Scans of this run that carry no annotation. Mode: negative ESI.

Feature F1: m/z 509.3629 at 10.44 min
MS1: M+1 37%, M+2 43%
m/z (Th)     Rel. Int.
509.263      100

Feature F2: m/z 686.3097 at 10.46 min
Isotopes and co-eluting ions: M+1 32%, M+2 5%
m/z (Th)     Rel. Int.
641.574      100
312.292      83
642.575      25
516.291      16
621.024      9

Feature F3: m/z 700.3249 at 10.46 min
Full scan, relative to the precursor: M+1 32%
m/z (Th)     Rel. Int.
641.574      100
312.291      67
642.577      28
456.266      14
476.280      14
313.299      13
516.289      12
367.357      9
496.283      9
477.283      9

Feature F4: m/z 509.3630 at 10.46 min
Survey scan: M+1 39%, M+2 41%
m/z (Th)     Rel. Int.
433.603      100

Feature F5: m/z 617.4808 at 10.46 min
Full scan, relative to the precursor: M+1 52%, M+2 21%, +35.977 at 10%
m/z (Th)     Rel. Int.
363.184      100
601.451      73
531.372      71
364.188      46
602.456      37
532.378      35
617.474      33
603.451      28
365.182      11

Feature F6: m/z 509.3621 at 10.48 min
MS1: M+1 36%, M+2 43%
m/z (Th)     Rel. Int.
363.191      100

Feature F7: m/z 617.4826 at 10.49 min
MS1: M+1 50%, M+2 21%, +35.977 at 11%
m/z (Th)     Rel. Int.
531.373      100
363.184      86
601.454      60
602.453      43
532.374      42
617.476      34
603.457      25
364.188      16
358.299      12
533.374      10

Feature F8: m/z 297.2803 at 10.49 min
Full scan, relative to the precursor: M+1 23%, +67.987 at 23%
m/z (Th)     Rel. Int.
297.279      100
221.069      45

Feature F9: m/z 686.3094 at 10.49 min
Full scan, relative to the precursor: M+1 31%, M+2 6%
m/z (Th)     Rel. Int.
641.574      100
312.293      62
642.575      51
496.287      22
516.287      16

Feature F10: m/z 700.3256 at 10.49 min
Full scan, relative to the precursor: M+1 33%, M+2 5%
m/z (Th)     Rel. Int.
641.573      100
312.292      67
642.573      17
367.360      12
476.274      10
496.279      8
456.269      7
313.295      7
416.254      6
516.287      5

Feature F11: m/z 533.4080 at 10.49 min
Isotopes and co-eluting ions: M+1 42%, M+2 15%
m/z (Th)     Rel. Int.
473.386      100
474.389      37
475.387      6
126.905      5
457.359      3
457.339      2

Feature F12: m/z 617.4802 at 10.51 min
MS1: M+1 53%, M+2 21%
m/z (Th)     Rel. Int.
531.373      100
601.452      88
363.186      78
617.481      41
364.188      36
532.375      35
365.179      24
602.456      21
533.382      12
601.424      11

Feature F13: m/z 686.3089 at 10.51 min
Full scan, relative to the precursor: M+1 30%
m/z (Th)     Rel. Int.
641.573      100
312.292      48
642.579      33
496.282      25
313.292      12

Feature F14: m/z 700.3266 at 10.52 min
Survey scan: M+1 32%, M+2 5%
m/z (Th)     Rel. Int.
641.570      100
312.291      73
642.577      41
313.291      17
456.272      9
516.295      7
477.282      7
496.278      6
476.277      6
227.204      6

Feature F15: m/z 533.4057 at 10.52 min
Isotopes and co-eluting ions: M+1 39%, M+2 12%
m/z (Th)     Rel. Int.
473.385      100
474.388      30
475.385      7
219.087      3
126.906      3

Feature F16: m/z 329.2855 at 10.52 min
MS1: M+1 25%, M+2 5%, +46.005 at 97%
m/z (Th)     Rel. Int.
329.289      100
311.273      7
313.254      7
314.257      3
283.267      3
289.721      2

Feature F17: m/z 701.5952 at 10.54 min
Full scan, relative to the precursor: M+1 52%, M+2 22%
m/z (Th)     Rel. Int.
641.574      100
312.291      61
642.573      53
643.576      20
313.295      20
305.004      14
476.279      7
284.996      6
228.915      6
641.613      5

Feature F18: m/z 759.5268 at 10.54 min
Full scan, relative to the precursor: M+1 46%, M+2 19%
m/z (Th)     Rel. Int.
227.203      100
253.218      90
161.101      41
329.288      32
463.291      18
464.294      17
254.220      13
489.304      13
228.204      12
281.249      11

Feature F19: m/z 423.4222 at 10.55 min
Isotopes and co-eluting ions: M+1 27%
m/z (Th)     Rel. Int.
423.421      100

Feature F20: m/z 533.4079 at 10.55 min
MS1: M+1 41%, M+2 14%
m/z (Th)     Rel. Int.
473.386      100
474.388      42
475.389      12
219.088      3

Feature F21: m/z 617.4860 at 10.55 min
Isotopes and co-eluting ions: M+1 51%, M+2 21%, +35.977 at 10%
m/z (Th)     Rel. Int.
531.374      100
601.452      81
363.185      70
617.486      39
602.451      30
532.377      28
533.378      22
364.178      19
364.203      18
571.519      14

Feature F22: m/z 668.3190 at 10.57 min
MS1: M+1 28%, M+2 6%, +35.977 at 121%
m/z (Th)     Rel. Int.
126.906      100
533.352      64
256.221      40

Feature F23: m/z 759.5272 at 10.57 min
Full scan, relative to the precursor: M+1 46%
m/z (Th)     Rel. Int.
253.219      100
227.202      93
463.288      26
228.204      24
254.222      24
161.099      19
235.082      17
699.497      12
329.287      11
464.291      11

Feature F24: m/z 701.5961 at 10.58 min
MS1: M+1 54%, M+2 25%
m/z (Th)     Rel. Int.
641.573      100
642.575      73
312.291      38
643.575      12
253.218      9
476.274      8
227.201      8
313.292      7
477.283      6
126.906      6

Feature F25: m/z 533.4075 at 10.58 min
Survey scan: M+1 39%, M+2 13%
m/z (Th)     Rel. Int.
473.386      100
474.388      38
475.385      7
126.904      3
457.360      2

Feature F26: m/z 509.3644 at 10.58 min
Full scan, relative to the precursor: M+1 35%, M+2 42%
m/z (Th)     Rel. Int.
363.186      100

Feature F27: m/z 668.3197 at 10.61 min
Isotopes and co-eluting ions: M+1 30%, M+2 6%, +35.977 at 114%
m/z (Th)     Rel. Int.
620.481      100
126.903      74
339.332      58
458.288      58
533.360      57
621.470      51

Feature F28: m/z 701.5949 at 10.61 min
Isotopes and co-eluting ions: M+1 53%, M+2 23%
m/z (Th)     Rel. Int.
641.575      100
642.576      47
312.291      31
643.572      19
476.277      7
313.287      6
253.218      5
227.202      5
313.296      4
516.293      4

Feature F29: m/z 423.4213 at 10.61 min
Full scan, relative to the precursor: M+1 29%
m/z (Th)     Rel. Int.
423.420      100

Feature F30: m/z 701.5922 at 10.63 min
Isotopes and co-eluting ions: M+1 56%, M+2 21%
m/z (Th)     Rel. Int.
641.572      100
642.575      63
312.292      27
643.567      18
313.295      11
227.201      8
456.266      7
254.217      6
300.990      6
228.204      5

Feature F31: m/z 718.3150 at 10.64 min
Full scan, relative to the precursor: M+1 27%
m/z (Th)     Rel. Int.
312.289      100
313.295      18
282.281      10
670.612      10
328.291      9

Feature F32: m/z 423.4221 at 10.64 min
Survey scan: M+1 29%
m/z (Th)     Rel. Int.
423.421      100

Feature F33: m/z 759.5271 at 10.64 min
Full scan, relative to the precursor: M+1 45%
m/z (Th)     Rel. Int.
227.202      100
253.218      86
463.294      35
329.291      33
161.101      19
228.206      16
126.905      15
235.083      14
699.507      13
489.306      10

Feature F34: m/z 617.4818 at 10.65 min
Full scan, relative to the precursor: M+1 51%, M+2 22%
m/z (Th)     Rel. Int.
363.186      100
531.372      94
601.454      87
532.372      58
602.451      48
364.188      43
617.483      37
533.374      29
571.519      23
601.431      21

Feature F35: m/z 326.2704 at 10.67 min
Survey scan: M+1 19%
m/z (Th)     Rel. Int.
325.184      100

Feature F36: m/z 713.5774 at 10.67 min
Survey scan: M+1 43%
m/z (Th)     Rel. Int.
713.579      100
669.606      21

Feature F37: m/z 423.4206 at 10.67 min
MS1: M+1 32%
m/z (Th)     Rel. Int.
423.424      100

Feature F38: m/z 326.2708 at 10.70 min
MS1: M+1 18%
m/z (Th)     Rel. Int.
151.067      100

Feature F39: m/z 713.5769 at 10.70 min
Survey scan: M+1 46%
m/z (Th)     Rel. Int.
713.576      100

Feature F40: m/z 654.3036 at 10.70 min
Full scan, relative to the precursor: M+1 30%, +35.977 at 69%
m/z (Th)     Rel. Int.
112.986      100
162.983      14
312.290      10
102.956      8
575.337      6

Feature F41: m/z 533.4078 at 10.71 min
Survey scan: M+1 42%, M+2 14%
m/z (Th)     Rel. Int.
473.385      100
474.389      42
475.388      8
126.905      3

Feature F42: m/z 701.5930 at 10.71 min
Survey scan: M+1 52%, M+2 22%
m/z (Th)     Rel. Int.
641.574      100
642.573      44
643.575      12
312.288      11
227.203      7
639.940      4
264.990      4
644.951      3
496.283      3
496.270      3

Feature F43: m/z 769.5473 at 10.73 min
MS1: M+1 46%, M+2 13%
m/z (Th)     Rel. Int.
769.546      100
126.905      29
253.216      11
255.233      4
489.309      3
113.025      2
383.351      2
251.204      2
767.477      2
725.508      2

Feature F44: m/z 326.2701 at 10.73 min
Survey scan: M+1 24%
m/z (Th)     Rel. Int.
281.247      100

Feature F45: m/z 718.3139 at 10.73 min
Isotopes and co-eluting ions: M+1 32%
m/z (Th)     Rel. Int.
312.291      100
313.292      15
342.251      10
282.283      9
283.272      9
253.217      9

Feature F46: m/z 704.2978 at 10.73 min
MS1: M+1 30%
m/z (Th)     Rel. Int.
642.578      100
643.578      47
312.294      20
644.572      17
641.570      16

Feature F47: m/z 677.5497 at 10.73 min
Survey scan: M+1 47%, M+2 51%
m/z (Th)     Rel. Int.
126.905      100

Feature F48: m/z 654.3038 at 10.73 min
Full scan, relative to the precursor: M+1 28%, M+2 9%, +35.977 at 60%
m/z (Th)     Rel. Int.
162.983      100
112.986      90
118.993      66
312.292      54
534.301      10

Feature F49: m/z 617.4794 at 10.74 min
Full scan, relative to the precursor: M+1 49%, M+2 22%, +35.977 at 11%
m/z (Th)     Rel. Int.
363.185      100
601.450      75
531.373      58
602.458      40
532.376      38
364.186      31
617.482      25
603.456      17
267.228      8

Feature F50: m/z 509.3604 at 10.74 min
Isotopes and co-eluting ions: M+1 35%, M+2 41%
m/z (Th)     Rel. Int.
363.186      100
507.512      98
253.215      80
364.185      78
283.267      70
126.906      65

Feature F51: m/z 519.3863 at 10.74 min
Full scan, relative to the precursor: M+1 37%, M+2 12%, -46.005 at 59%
m/z (Th)     Rel. Int.
473.386      100
474.387      33
423.420      10
475.385      7
459.329      6
460.327      5
474.357      5
126.906      5

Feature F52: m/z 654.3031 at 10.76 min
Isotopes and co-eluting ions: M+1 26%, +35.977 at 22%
m/z (Th)     Rel. Int.
162.982      100
312.291      47
118.993      43
112.987      9
163.987      7
320.996      4
534.308      4
313.288      4

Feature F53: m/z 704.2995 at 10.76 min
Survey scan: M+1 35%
m/z (Th)     Rel. Int.
642.578      100
643.575      49
641.574      15
644.570      15
643.529      10
645.582      7
126.906      7

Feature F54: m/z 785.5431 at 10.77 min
m/z (Th)     Rel. Int.
253.218      100
254.221      18
489.308      18
725.523      11
531.374      9
490.310      5
726.534      5
769.634      4
532.378      4
235.082      3

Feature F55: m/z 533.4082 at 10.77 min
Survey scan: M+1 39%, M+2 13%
m/z (Th)     Rel. Int.
473.385      100
474.390      35
475.384      8
126.906      4

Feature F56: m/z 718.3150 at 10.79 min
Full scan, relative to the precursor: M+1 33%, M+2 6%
m/z (Th)     Rel. Int.
312.292      100
313.295      16
282.282      5
314.298      4

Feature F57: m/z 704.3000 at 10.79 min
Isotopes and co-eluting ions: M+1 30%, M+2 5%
m/z (Th)     Rel. Int.
642.576      100
643.579      63
644.578      33
312.294      27
641.575      24
313.291      11
645.561      9
528.201      9
643.511      9
171.101      8

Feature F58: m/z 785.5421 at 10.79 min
m/z (Th)     Rel. Int.
253.218      100
489.306      20
254.222      20
725.519      9
531.375      4
726.524      4
490.308      4
491.313      3
532.375      2
251.203      2

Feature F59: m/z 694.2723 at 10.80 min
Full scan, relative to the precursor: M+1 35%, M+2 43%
m/z (Th)     Rel. Int.
216.831      100
126.905      70
532.372      67

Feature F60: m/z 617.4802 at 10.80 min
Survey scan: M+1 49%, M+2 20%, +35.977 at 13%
m/z (Th)     Rel. Int.
601.454      100
531.373      91
363.185      83
617.482      34
532.376      31
602.456      30
364.188      24
365.181      9
570.501      9
603.449      8

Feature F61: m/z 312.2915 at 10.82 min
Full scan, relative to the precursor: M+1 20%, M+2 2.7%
m/z (Th)     Rel. Int.
312.294      100
221.069      52
274.883      39
126.906      36

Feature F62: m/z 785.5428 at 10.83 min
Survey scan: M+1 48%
m/z (Th)     Rel. Int.
253.218      100
489.308      18
254.222      15
725.526      8
490.312      6
253.092      5
726.519      3
126.904      3
235.084      3
255.230      3

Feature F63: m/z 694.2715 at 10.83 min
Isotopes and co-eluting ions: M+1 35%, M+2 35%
m/z (Th)     Rel. Int.
126.905      100

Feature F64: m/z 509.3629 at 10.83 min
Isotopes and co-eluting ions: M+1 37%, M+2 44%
m/z (Th)     Rel. Int.
363.189      100

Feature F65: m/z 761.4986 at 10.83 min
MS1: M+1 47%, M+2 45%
m/z (Th)     Rel. Int.
161.101      100
329.289      75
126.903      36
761.505      26
227.202      22
253.221      18
162.103      15

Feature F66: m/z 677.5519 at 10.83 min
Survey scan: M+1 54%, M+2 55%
m/z (Th)     Rel. Int.
126.905      100
617.501      52
363.186      50

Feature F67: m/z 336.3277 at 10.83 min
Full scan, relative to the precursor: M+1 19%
m/z (Th)     Rel. Int.
336.327      100

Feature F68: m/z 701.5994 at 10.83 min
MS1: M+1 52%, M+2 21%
m/z (Th)     Rel. Int.
641.573      100
642.574      45
643.575      19
312.290      18
313.285      4
227.199      3
426.280      3
245.900      3
476.274      3
198.997      3

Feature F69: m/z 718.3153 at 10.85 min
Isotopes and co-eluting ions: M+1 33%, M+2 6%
m/z (Th)     Rel. Int.
312.292      100
313.295      17

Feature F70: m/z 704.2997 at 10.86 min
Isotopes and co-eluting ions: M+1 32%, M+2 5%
m/z (Th)     Rel. Int.
642.577      100
643.578      37
312.294      27
126.905      17
641.574      16
644.576      15
313.296      10
554.533      7
329.284      6

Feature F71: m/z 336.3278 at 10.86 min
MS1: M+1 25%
m/z (Th)     Rel. Int.
336.328      100
319.295      4

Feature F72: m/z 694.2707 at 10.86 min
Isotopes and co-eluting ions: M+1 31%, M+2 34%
m/z (Th)     Rel. Int.
161.101      100
532.378      90

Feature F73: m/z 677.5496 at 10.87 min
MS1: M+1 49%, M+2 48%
m/z (Th)     Rel. Int.
126.906      100

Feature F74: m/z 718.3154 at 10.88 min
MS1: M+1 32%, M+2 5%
m/z (Th)     Rel. Int.
312.291      100
313.294      19
314.296      3
578.268      2

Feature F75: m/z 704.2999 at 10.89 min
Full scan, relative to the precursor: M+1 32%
m/z (Th)     Rel. Int.
312.292      100
642.580      100
643.575      67
313.298      21
641.568      21
644.596      16
645.837      15
702.503      15
644.128      15
341.706      14

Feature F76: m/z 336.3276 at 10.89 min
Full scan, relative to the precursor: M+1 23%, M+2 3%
m/z (Th)     Rel. Int.
336.329      100

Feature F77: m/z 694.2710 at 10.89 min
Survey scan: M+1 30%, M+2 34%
m/z (Th)     Rel. Int.
218.834      100
126.906      86

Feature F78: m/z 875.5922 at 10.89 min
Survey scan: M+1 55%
m/z (Th)     Rel. Int.
875.596      100
126.903      6
100.987      4
225.007      4

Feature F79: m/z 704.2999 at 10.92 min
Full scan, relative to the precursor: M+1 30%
m/z (Th)     Rel. Int.
312.290      100
642.576      91
643.572      43
644.574      33
313.295      27
314.299      16
388.275      15
312.990      15
641.573      13
181.083      13

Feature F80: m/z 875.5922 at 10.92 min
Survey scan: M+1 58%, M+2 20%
m/z (Th)     Rel. Int.
875.595      100
126.904      17
408.458      6

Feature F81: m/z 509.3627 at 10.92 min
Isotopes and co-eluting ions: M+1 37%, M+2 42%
m/z (Th)     Rel. Int.
363.189      100
126.906      60

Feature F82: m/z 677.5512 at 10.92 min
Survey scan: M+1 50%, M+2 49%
m/z (Th)     Rel. Int.
126.906      100
531.372      93
617.462      67

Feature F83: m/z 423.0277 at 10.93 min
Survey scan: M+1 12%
m/z (Th)     Rel. Int.
365.167      100

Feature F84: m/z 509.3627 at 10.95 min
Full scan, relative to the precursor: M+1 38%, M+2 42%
m/z (Th)     Rel. Int.
363.190      100
433.266      96
294.279      88

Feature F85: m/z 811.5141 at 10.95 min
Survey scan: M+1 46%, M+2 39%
m/z (Th)     Rel. Int.
811.514      100
126.905      17
227.196      11
275.203      11

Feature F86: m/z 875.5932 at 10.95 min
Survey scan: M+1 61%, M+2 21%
m/z (Th)     Rel. Int.
875.593      100
126.906      44

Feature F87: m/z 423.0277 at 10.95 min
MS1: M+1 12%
m/z (Th)     Rel. Int.
341.247      100

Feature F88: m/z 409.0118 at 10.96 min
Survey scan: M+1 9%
m/z (Th)     Rel. Int.
389.256      100
391.256      83
390.259      77
407.270      69

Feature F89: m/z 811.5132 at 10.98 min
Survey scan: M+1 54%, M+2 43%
m/z (Th)     Rel. Int.
811.514      100
126.907      6
337.486      4

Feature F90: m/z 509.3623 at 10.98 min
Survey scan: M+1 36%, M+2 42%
m/z (Th)     Rel. Int.
363.185      100

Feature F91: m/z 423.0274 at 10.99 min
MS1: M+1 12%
m/z (Th)     Rel. Int.
255.987      100
152.966      89

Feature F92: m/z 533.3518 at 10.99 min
m/z (Th)     Rel. Int.
473.386      100
474.389      41
475.387      15
533.351      10
476.387      2

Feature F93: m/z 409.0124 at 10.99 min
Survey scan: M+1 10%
m/z (Th)     Rel. Int.
389.247      100
390.174      89

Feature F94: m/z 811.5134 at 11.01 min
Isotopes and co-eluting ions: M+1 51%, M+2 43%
m/z (Th)     Rel. Int.
811.513      100
126.906      8
161.098      4
330.289      4

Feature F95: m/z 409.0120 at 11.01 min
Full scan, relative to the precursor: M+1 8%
m/z (Th)     Rel. Int.
390.252      100
389.250      57

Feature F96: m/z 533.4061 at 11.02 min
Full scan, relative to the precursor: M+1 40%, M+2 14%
m/z (Th)     Rel. Int.
473.385      100
474.387      44
475.387      5

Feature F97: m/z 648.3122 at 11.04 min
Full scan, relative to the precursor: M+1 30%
m/z (Th)     Rel. Int.
612.525      100

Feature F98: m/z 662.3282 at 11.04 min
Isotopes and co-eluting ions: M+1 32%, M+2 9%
m/z (Th)     Rel. Int.
617.485      100
363.183      46
601.450      44
531.372      43
618.486      33
601.427      16
532.373      15
602.455      13
364.185      12

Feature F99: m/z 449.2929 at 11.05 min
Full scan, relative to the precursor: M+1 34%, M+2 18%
m/z (Th)     Rel. Int.
363.187      100
433.265      81
364.186      53
434.266      33
365.184      14
381.197      11
299.044      9
435.313      8

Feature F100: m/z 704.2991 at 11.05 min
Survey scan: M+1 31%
m/z (Th)     Rel. Int.
642.575      100
312.291      74
643.577      45
641.573      28
313.293      26
126.905      9
364.891      8
644.569      8
393.239      8

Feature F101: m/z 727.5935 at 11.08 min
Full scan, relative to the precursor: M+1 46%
m/z (Th)     Rel. Int.
727.591      100
669.610      32
126.905      26
680.619      24
300.176      17
681.633      17
682.630      15

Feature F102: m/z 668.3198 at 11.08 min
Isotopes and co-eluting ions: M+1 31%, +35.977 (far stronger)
m/z (Th)     Rel. Int.
620.486      100
195.101      85
253.095      67

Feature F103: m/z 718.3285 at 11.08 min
m/z (Th)     Rel. Int.
312.292      100
313.296      17
314.300      4

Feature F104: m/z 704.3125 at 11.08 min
m/z (Th)     Rel. Int.
642.575      100
643.576      82
312.291      45
313.295      34
644.585      30
641.576      17

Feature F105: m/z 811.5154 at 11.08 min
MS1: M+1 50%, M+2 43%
m/z (Th)     Rel. Int.
811.515      100
126.904      16
256.239      8
303.228      7
189.055      6
337.314      5

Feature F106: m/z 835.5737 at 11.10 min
m/z (Th)     Rel. Int.
301.218      100
255.233      54
302.221      22
537.308      11
256.236      8
775.537      8
491.322      7
253.093      4
776.539      3
538.309      3

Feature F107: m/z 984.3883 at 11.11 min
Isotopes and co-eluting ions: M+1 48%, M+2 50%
m/z (Th)     Rel. Int.
126.905      100
984.390      5

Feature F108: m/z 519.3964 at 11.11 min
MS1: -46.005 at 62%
m/z (Th)     Rel. Int.
473.383      100
474.390      51
423.421      14
475.391      12
161.101      10
457.353      10

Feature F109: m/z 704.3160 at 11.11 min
m/z (Th)     Rel. Int.
642.573      100
643.579      52
312.294      44
643.559      27
641.581      20
644.575      16
313.293      12
126.906      10
544.213      9
642.037      8

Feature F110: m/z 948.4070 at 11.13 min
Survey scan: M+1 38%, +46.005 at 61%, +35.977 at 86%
m/z (Th)     Rel. Int.
126.905      100
473.386      4
617.478      2
948.398      2

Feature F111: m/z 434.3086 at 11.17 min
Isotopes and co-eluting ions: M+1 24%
m/z (Th)     Rel. Int.
312.293      100
139.022      59
339.327      54

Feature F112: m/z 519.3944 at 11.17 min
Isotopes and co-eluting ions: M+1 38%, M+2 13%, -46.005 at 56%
m/z (Th)     Rel. Int.
473.387      100
474.384      48
126.904      6

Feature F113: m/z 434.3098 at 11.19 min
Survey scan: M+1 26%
m/z (Th)     Rel. Int.
139.020      100
126.906      75

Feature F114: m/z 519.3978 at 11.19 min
m/z (Th)     Rel. Int.
473.386      100
474.388      26
475.380      10
475.397      6

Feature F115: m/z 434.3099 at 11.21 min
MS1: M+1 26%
m/z (Th)     Rel. Int.
312.293      100
406.110      41

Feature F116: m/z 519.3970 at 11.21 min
m/z (Th)     Rel. Int.
473.386      100
474.389      30
475.384      9

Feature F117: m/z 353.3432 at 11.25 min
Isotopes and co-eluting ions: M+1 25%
m/z (Th)     Rel. Int.
353.344      100

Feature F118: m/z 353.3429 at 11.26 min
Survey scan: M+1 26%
m/z (Th)     Rel. Int.
353.342      100
301.038      9

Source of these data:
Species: Asparagopsis taxiformis
Instrument: Bruker timsTOF
Preparation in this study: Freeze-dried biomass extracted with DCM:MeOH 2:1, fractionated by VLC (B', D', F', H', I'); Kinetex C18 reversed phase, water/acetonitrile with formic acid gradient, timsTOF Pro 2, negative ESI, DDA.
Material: gametophyte thalli
Time: Winter
Sampling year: 2022
This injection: chromatography: Reversed phase; Phenomenex Kinetex C18 (50 x 2.1mm,1.7um); month: 12
Data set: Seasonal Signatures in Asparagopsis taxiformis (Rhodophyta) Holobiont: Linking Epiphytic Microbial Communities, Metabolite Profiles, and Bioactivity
